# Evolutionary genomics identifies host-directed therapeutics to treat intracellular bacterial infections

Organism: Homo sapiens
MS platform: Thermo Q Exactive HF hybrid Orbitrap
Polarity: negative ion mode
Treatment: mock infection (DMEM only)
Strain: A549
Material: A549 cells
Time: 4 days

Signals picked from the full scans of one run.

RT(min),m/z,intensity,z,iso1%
8.91,301.7873,3.8e5,-,-
8.91,1528.9544,2.2e5,1,75
8.92,369.2409,2.0e5,-,-
8.93,1530.9283,1.8e5,-,-
8.94,680.6574,1.2e6,1,52
8.94,683.6322,8.0e5,1,56
8.94,824.6185,2.1e5,-,-
8.94,1382.9186,2.0e5,-,-
8.94,676.3933,1.8e5,-,-
8.94,1407.9325,1.0e6,1,88
8.94,666.6420,9.0e5,1,47
8.94,692.4721,4.4e5,2,53
8.95,757.6639,4.9e5,1,38
8.95,663.6448,3.7e5,1,47
8.95,1032.8025,2.9e5,1,64
8.95,754.6898,2.0e5,1,41
8.96,724.6752,5.1e5,-,-
8.96,1436.9685,2.9e5,-,-
8.96,751.6587,2.0e5,-,-
8.96,559.3478,1.8e5,-,-
8.97,301.7932,5.1e5,-,-
8.97,982.7913,3.1e5,1,75
8.97,852.6439,1.9e5,1,64
8.97,705.6527,8.0e5,1,35
8.97,984.7646,7.8e5,1,61
8.98,822.6179,9.5e5,1,58
8.98,692.6576,7.8e5,-,-
8.98,728.6317,7.1e5,1,61
8.98,1471.9625,6.6e5,1,84
8.98,970.7499,5.2e5,1,64
8.98,746.6796,4.6e5,1,46
8.98,776.6405,2.6e5,-,-
8.99,932.7350,1.4e6,1,67
8.99,752.6798,9.2e5,1,53
8.99,394.2631,8.0e5,-,-
8.99,662.6466,4.4e5,-,-
8.99,1014.7369,2.3e5,1,60
9.00,918.7190,1.1e6,1,67
9.00,508.3501,5.9e5,1,37
9.00,738.6638,4.6e5,1,68
9.00,1000.7223,2.3e5,-,-
9.00,936.7055,2.2e5,1,53
9.01,780.5678,6.7e5,1,62
9.01,1433.9478,5.7e5,1,86
9.01,675.3907,3.3e5,-,-
9.01,707.6783,2.6e5,-,-
9.01,598.5174,2.5e5,-,-
9.01,633.3441,2.4e5,-,-
9.01,935.7078,2.0e5,-,-
9.01,962.7268,1.9e5,-,-
9.02,1040.7531,2.9e5,1,64
9.02,626.5487,2.8e5,-,-
9.02,395.2658,1.8e5,-,-
9.03,1026.7374,3.0e5,1,62
9.03,561.3041,1.8e5,-,-
9.03,586.3280,1.8e5,-,-
9.03,944.7343,1.7e6,1,65
9.03,961.7190,3.0e5,-,-
9.03,1369.9152,2.2e5,-,-
9.04,941.7346,2.1e5,-,-
9.05,1499.9943,2.2e5,1,56
9.06,1395.9308,1.7e6,1,86
9.06,1347.9336,1.6e6,1,81
9.06,880.6823,3.4e5,1,57
9.06,1370.9178,2.0e5,-,-
9.06,1485.9438,2.6e5,1,44
9.07,846.4987,2.3e5,-,-
9.09,1437.9908,8.3e5,1,92
9.09,686.4718,7.0e5,2,97
9.09,1350.9444,2.1e5,-,-
9.09,1503.9468,4.2e5,1,98
9.09,343.4882,1.9e5,-,-
9.10,720.6158,2.7e5,1,38
9.10,724.4879,2.1e5,-,-
9.10,639.5214,2.1e5,-,-
9.10,759.6182,1.8e5,-,-
9.11,1025.8287,1.9e5,-,-
9.12,358.1514,1.0e6,-,-
9.12,301.7888,8.6e5,-,-
9.12,349.9917,7.9e5,2,40
9.12,350.2425,6.6e5,-,-
9.12,350.0054,5.5e5,2,42
9.12,1399.7617,5.5e5,-,-
9.12,737.6314,4.9e5,1,55
9.12,350.2563,4.9e5,2,27
9.12,723.6152,3.5e5,1,49
9.12,778.5963,3.2e5,1,47
9.12,1484.9435,2.6e5,-,-
9.12,882.6966,2.2e5,1,75
9.12,835.6181,2.2e5,1,51
9.12,1400.1675,6.5e5,1,75
9.12,316.1042,2.5e5,-,-
9.12,1400.2245,2.2e5,-,-
9.12,672.4168,1.9e5,-,-
9.13,449.3127,1.8e6,-,-
9.13,764.6504,7.8e5,1,35
9.13,746.6320,5.7e5,1,65
9.14,749.6313,1.6e6,1,45
9.14,301.7937,9.3e5,-,-
9.14,777.5936,5.1e5,-,-
9.14,623.5741,2.1e5,-,-
9.15,772.6469,2.7e5,1,55
9.15,790.6657,2.5e5,-,-
9.15,893.6824,2.2e5,-,-
9.15,831.6604,2.0e5,-,-
9.15,1437.9079,2.1e5,-,-
9.16,763.6469,1.4e6,-,-
9.17,721.6926,7.3e5,1,29
9.17,775.6474,4.1e5,1,58
9.17,878.6671,3.0e5,-,-
9.17,1399.8029,2.8e5,-,-
9.17,717.5717,1.8e5,-,-
9.18,344.1355,5.9e5,-,-
9.18,789.6626,4.9e5,-,-
9.18,703.6736,3.6e5,1,61
9.18,713.9931,2.5e5,-,-
9.18,850.6358,2.2e5,-,-
9.18,356.7604,2.9e5,-,-
9.18,763.5782,2.4e5,-,-
9.19,712.4881,1.8e6,2,85
9.19,720.6893,1.2e6,-,-
9.19,706.6729,1.0e6,1,50
9.19,1476.9978,8.6e5,-,-
9.19,356.7464,3.5e5,-,-
9.19,1426.7766,2.3e5,-,-
9.19,621.4739,1.9e5,-,-
9.20,713.4913,6.2e5,-,-
9.20,356.4956,3.8e5,2,44
9.20,356.5096,3.1e5,2,37
9.20,1427.1921,2.6e5,-,-
9.20,683.6670,2.1e5,-,-
9.21,1463.9333,2.7e5,-,-
9.22,942.7552,3.9e5,1,60
9.22,1510.9600,2.7e5,1,82
9.22,1531.9668,1.9e5,-,-
9.23,301.7940,7.0e5,-,-
9.23,634.6513,1.8e5,-,-
9.24,697.6824,2.7e5,-,-
9.24,928.7398,2.4e5,-,-
9.24,836.4569,6.5e5,1,39
9.24,850.4725,6.3e5,1,50
9.24,670.6287,4.8e5,1,49
9.24,1529.9652,3.5e5,1,84
9.27,853.4470,1.6e6,1,40
9.27,725.4956,5.6e5,2,116
9.27,712.6395,1.1e6,1,44
9.27,676.6615,4.4e5,-,-
9.27,1390.9756,3.3e5,-,-
9.27,1489.9478,2.0e5,1,70
9.27,950.4339,1.9e5,-,-
9.28,719.6682,7.3e5,-,-
9.29,301.7884,6.3e5,-,-
9.29,836.6480,2.7e5,1,72
9.30,1409.9472,3.2e5,1,103
9.30,1555.9801,2.0e5,1,127
9.30,1536.9734,1.8e5,1,66
9.31,1465.0009,2.3e5,-,-
9.31,944.7707,2.3e5,-,-
9.31,864.6982,2.1e5,-,-
9.32,1435.9637,1.6e6,1,86
9.32,706.4881,4.2e5,2,81
9.33,1517.9654,2.2e5,1,90
9.34,508.5182,4.9e5,-,-
9.34,863.6941,3.4e5,-,-
9.34,806.4716,2.2e5,-,-
9.35,918.7549,2.0e5,1,67
9.35,840.6871,6.8e5,1,60
9.35,1499.9925,5.2e5,1,83
9.35,1520.9440,1.9e5,1,57
9.36,804.4672,1.4e6,1,47
9.36,507.5150,1.2e6,-,-
9.36,675.3908,4.1e5,-,-
9.36,1463.9949,3.9e5,-,-
9.36,795.5965,2.3e5,1,63
9.36,633.3439,2.0e5,1,51
9.36,1359.9722,1.9e5,-,-
9.37,367.2442,5.9e5,1,24
9.37,598.5175,2.1e5,-,-
9.37,586.3281,1.9e5,-,-
9.37,395.2658,1.8e5,-,-
9.38,780.5680,8.8e5,1,63
9.38,626.5490,2.0e5,1,45
9.38,822.6151,9.5e5,1,71
9.38,1461.9791,7.1e5,1,91
9.39,394.2631,8.3e5,-,-
9.39,894.6548,2.3e5,1,72
9.39,561.3041,1.8e5,-,-
9.40,508.3500,6.0e5,1,37
9.40,466.3029,2.0e5,-,-
9.40,676.3935,1.8e5,-,-
9.42,1397.9476,5.3e5,1,85
9.42,1505.9557,2.2e5,1,94
9.42,1486.9581,1.8e5,-,-
9.43,1512.9746,2.9e5,-,-
9.45,700.4874,7.0e5,1,45
9.45,1466.0207,5.9e5,1,74
9.45,1505.0318,3.1e5,-,-
9.45,350.4959,1.9e5,2,52
9.46,301.7892,8.3e5,-,-
9.47,700.9896,5.7e5,1,27
9.48,1428.2057,4.9e5,1,88
9.48,715.5024,2.9e5,-,-
9.49,357.0138,4.7e5,2,43
9.49,357.2645,4.3e5,2,29
9.49,878.6677,3.5e5,-,-
9.49,1513.9766,2.9e5,-,-
9.49,1412.9852,2.1e5,-,-
9.49,1427.7296,1.9e5,-,-
9.50,708.6888,7.5e5,1,50
9.50,356.9995,6.8e5,2,40
9.50,357.2503,6.4e5,-,-
9.50,1427.7886,5.1e5,1,85
9.50,1532.9837,4.3e5,-,-
9.50,821.6438,2.1e5,-,-
9.50,338.1975,2.2e5,-,-
9.51,694.6728,6.2e5,1,51
9.51,1429.1677,3.6e5,-,-
9.51,1466.9443,3.0e5,1,56
9.51,691.6731,2.1e5,-,-
9.51,1430.2092,2.1e5,-,-
9.51,705.5665,1.8e5,-,-
9.52,1531.9804,4.9e5,-,-
9.52,960.7651,2.9e5,1,54
9.52,1514.9798,1.8e5,-,-
9.53,835.6180,2.0e5,-,-
9.53,302.0885,1.8e5,-,-
9.54,301.7948,7.6e5,-,-
9.55,1533.9833,2.3e5,-,-
9.55,301.7893,7.3e5,-,-
9.55,1465.9422,2.7e5,-,-
9.55,831.6579,1.8e5,-,-
9.56,363.7544,1.8e5,-,-
9.57,726.5043,7.9e5,2,97
9.57,1027.8450,3.1e5,1,56
9.57,1491.9639,2.1e5,-,-
9.57,363.5035,2.1e5,2,49
9.57,1538.9890,2.0e5,1,88
9.58,1557.9964,3.0e5,1,94
9.58,986.7814,2.8e5,1,69
9.58,972.7654,2.0e5,1,83
9.59,1534.9623,2.2e5,1,84
9.60,1389.9799,2.9e5,1,85
9.60,1492.9688,1.9e5,-,-
9.61,1560.9766,1.8e5,1,103
9.63,765.6630,4.7e5,-,-
9.63,1415.9977,1.4e6,1,93
9.64,1502.0100,7.8e5,1,99
9.64,1437.9788,2.8e5,1,99
9.65,768.6377,3.0e5,-,-
9.66,780.5680,5.2e5,1,63
9.66,675.3911,3.5e5,-,-
9.66,395.2658,2.3e5,-,-
9.66,720.5038,2.2e5,2,84
9.67,1463.9947,1.1e6,1,93
9.67,791.6790,9.3e5,1,55
9.67,633.3441,2.3e5,-,-
9.67,767.6346,2.3e5,-,-
9.68,777.6630,8.3e5,1,57
9.68,774.6638,4.3e5,1,56
9.68,794.6533,4.1e5,1,49
9.68,796.5995,1.8e5,-,-
9.69,894.6532,2.3e5,-,-
9.69,561.3043,2.2e5,-,-
9.69,1545.9975,1.9e5,-,-
9.69,822.6150,1.1e6,1,68
9.70,508.3500,5.2e5,1,36
9.70,559.3483,1.8e5,-,-
9.71,1506.0440,2.1e5,-,-
9.71,586.3281,2.2e5,-,-
9.72,472.2405,2.6e5,-,-
9.73,1388.0025,3.1e5,1,85
9.73,1507.0494,1.9e5,1,41
9.74,1469.0343,6.0e5,1,50
9.74,766.6665,3.4e5,-,-
9.75,751.6472,3.8e5,1,61
9.75,748.6475,2.1e5,-,-
9.76,862.6863,1.2e6,1,64
9.76,1468.0313,6.2e5,-,-
9.77,708.6890,4.7e5,1,57
9.77,701.4952,2.5e5,2,115
9.77,861.6796,1.8e5,-,-
9.77,705.6894,2.3e5,1,51
9.77,1488.9751,1.8e5,-,-
9.78,1425.9794,1.7e6,1,86
9.78,722.7048,6.3e5,1,59
9.78,1510.9570,2.2e5,1,81
9.78,1507.9748,2.2e5,1,109
9.79,878.5042,2.6e5,1,51
9.80,864.4883,2.5e5,1,53
9.80,1533.9938,2.0e5,-,-
9.80,1536.9720,1.8e5,-,-
9.80,1451.9945,1.6e6,1,89
9.80,881.4784,4.4e5,1,52
9.82,1535.0000,1.9e5,-,-
9.82,714.5039,3.1e5,2,103
9.83,301.7943,5.0e5,-,-
9.85,364.0073,2.5e5,2,48
9.85,364.2582,2.1e5,-,-
9.86,727.5118,9.7e5,2,79
9.86,1560.0118,5.4e5,1,86
9.86,1493.9761,3.0e5,1,82
9.86,1535.9756,1.9e5,-,-
9.86,1457.2465,1.8e5,-,-
9.87,832.4986,3.8e5,1,47
9.88,301.7897,5.1e5,-,-
9.88,1541.0054,3.3e5,1,100
9.88,1562.9901,3.0e5,1,89
9.90,1482.0420,1.2e6,1,92
9.91,1504.0255,2.9e5,1,98
9.91,795.5967,2.7e5,-,-
9.92,301.7863,2.5e5,-,-
9.93,1418.0129,2.2e5,-,-
9.95,1444.0288,4.1e5,1,107
9.96,535.5468,5.0e5,1,43
9.96,1419.0170,2.2e5,1,48
10.00,1470.0442,4.9e5,1,92
10.03,821.6440,2.6e5,-,-
10.05,301.7884,1.8e5,-,-
10.09,938.7116,1.8e5,1,57
10.09,805.6254,4.0e5,1,61
10.12,1454.0097,2.4e5,1,86
10.12,1432.0285,7.3e5,1,90
10.13,759.6180,2.4e5,1,53
10.14,1458.0431,6.4e5,-,-
10.14,964.7271,2.4e5,-,-
10.15,1480.0252,2.2e5,1,71
10.16,1459.0473,5.9e5,1,48
10.17,1484.0599,4.2e5,1,97
10.20,767.6789,2.4e5,1,55
10.20,776.6797,1.9e5,1,64
10.21,779.6791,4.5e5,1,50
10.23,793.6951,5.4e5,1,54
10.27,968.6714,2.0e5,1,74
10.29,906.5365,1.9e5,1,55
10.39,405.2239,1.9e5,-,-
10.41,223.9844,2.2e5,-,-
10.41,890.7111,1.8e5,-,-
10.44,862.7891,2.2e5,1,53
10.44,916.7266,2.0e5,-,-
10.46,849.6338,3.5e5,-,-
10.46,1109.9228,3.1e5,1,71
10.46,1095.9074,1.8e5,1,76
10.51,967.7443,3.6e5,-,-
10.51,939.7241,3.3e5,1,73
10.51,563.5780,2.5e5,1,39
10.51,850.6364,2.5e5,-,-
10.52,965.7389,3.2e5,-,-
10.53,966.7428,5.4e5,-,-
10.53,992.7583,5.1e5,1,74
10.54,835.6186,2.0e5,-,-
10.59,396.1462,2.6e5,-,-
10.66,243.9530,2.5e5,-,-
10.67,410.1620,2.4e5,-,-
10.67,350.1259,1.9e5,-,-
10.69,968.7580,3.9e5,-,-
10.69,941.7384,2.4e5,-,-
10.70,942.7424,3.3e5,1,70
10.70,915.7248,1.9e5,-,-
10.71,234.9756,2.5e5,-,-
10.72,625.4516,1.8e5,-,-
10.73,361.1637,3.8e5,-,-
10.74,673.4823,2.7e5,1,40
10.74,672.4172,2.3e5,-,-
10.74,301.7935,1.8e5,-,-
10.74,558.3297,1.8e5,-,-
10.74,366.9935,1.8e5,-,-
10.75,268.1169,2.0e5,-,-
10.77,969.7595,2.6e5,-,-
10.77,421.2997,2.5e5,-,-
10.77,335.2208,2.0e5,-,-
10.78,374.2734,2.7e5,-,-
10.78,366.2708,2.2e5,-,-
10.78,865.7077,2.0e5,1,55
10.78,284.9906,1.9e5,-,-
10.78,892.7284,3.6e5,1,63
10.78,1020.7884,2.6e5,1,67
10.78,995.7762,2.5e5,-,-
10.78,967.7543,2.5e5,-,-
10.78,399.1903,2.4e5,1,37
10.78,407.2836,2.1e5,-,-
10.80,262.9762,2.8e5,-,-
10.80,365.2675,8.4e5,-,-
10.80,994.7738,3.4e5,-,-
10.80,901.7529,2.6e5,-,-
10.81,891.7249,3.5e5,-,-
10.81,301.7892,1.8e5,-,-
10.83,1123.9380,2.2e5,1,65
10.84,1137.9533,2.2e5,1,94
10.85,918.7437,4.9e5,1,56
10.86,1111.9382,2.6e5,1,67
10.86,917.7412,2.5e5,-,-
10.86,445.2218,1.8e5,-,-
10.88,944.7578,4.4e5,-,-
10.90,945.7602,2.9e5,-,-
10.93,410.1619,2.6e5,-,-
11.00,970.7735,4.6e5,-,-
11.03,971.7762,3.2e5,-,-
11.04,893.6831,4.6e5,-,-
11.04,943.7531,2.1e5,-,-
11.04,396.1461,2.8e5,-,-
